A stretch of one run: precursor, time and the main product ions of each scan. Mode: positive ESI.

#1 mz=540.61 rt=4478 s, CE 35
[327.01,1117] / [522.85,947] / [534.73,9999] / [535.69,310]

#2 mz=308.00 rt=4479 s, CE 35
[265.68,323] / [307.71,9999]

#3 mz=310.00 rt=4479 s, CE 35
[267.69,291] / [309.69,9999]

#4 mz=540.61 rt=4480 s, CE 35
[326.94,1174] / [522.87,1094] / [534.73,9999]

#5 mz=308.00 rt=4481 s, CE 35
[265.75,297] / [307.70,9999]

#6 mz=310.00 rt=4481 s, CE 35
[267.69,323] / [309.72,9999]

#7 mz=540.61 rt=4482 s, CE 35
[327.00,1164] / [522.84,946] / [534.78,9999]

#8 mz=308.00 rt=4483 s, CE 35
[265.70,290] / [307.71,9999]

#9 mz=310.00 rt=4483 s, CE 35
[267.75,291] / [309.71,9999]

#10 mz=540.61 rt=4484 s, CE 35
[326.91,1183] / [522.85,904] / [534.82,9999]

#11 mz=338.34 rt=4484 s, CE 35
[197.93,64] / [303.13,128] / [304.11,51] / [319.86,81] / [321.03,592] / [338.04,9999]

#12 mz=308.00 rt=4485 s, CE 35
[265.73,275] / [279.85,72] / [307.72,9999]

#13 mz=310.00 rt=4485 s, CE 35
[267.78,286] / [281.79,51] / [309.68,9999]

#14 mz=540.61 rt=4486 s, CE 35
[327.02,1337] / [522.96,912] / [534.74,9999] / [535.74,688]

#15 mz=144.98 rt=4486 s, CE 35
[85.89,2] / [127.83,4] / [144.64,9999]

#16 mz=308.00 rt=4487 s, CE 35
[265.69,292] / [279.83,66] / [307.75,9999]

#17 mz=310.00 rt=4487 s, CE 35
[267.69,335] / [281.82,59] / [309.73,9999]

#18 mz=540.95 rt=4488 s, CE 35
[326.94,959] / [522.96,738] / [534.80,9999]

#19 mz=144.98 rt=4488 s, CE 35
[114.94,3] / [144.64,9999]

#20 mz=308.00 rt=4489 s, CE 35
[265.75,312] / [279.81,53] / [307.68,9999]

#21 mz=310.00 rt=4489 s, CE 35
[267.65,332] / [281.75,56] / [309.71,9999]

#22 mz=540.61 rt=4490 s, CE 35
[326.96,1251] / [523.04,754] / [534.75,9999]

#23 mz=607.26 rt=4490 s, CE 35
[607.09,9999]

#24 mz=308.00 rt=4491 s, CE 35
[265.66,310] / [279.79,63] / [307.72,9999]

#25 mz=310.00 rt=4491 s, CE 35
[267.68,299] / [281.79,64] / [309.73,9999]

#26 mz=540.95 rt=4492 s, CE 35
[326.90,1025] / [522.97,813] / [534.81,9999]

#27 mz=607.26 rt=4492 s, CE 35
[394.93,51] / [607.09,9999]

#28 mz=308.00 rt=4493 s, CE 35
[265.69,317] / [279.82,64] / [307.74,9999]

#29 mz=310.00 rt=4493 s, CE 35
[267.62,261] / [309.70,9999]

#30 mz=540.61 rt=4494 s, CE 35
[327.02,1147] / [522.84,1036] / [534.77,9999]

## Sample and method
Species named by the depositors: Solanum lycopersicum
MS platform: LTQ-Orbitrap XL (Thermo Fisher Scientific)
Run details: tissue: fruit; organism: Solanum lycopersicum; dev stage: stage 1 fruit; cultivar: Micro-Tom; ecotype: Micro-Tom
Project: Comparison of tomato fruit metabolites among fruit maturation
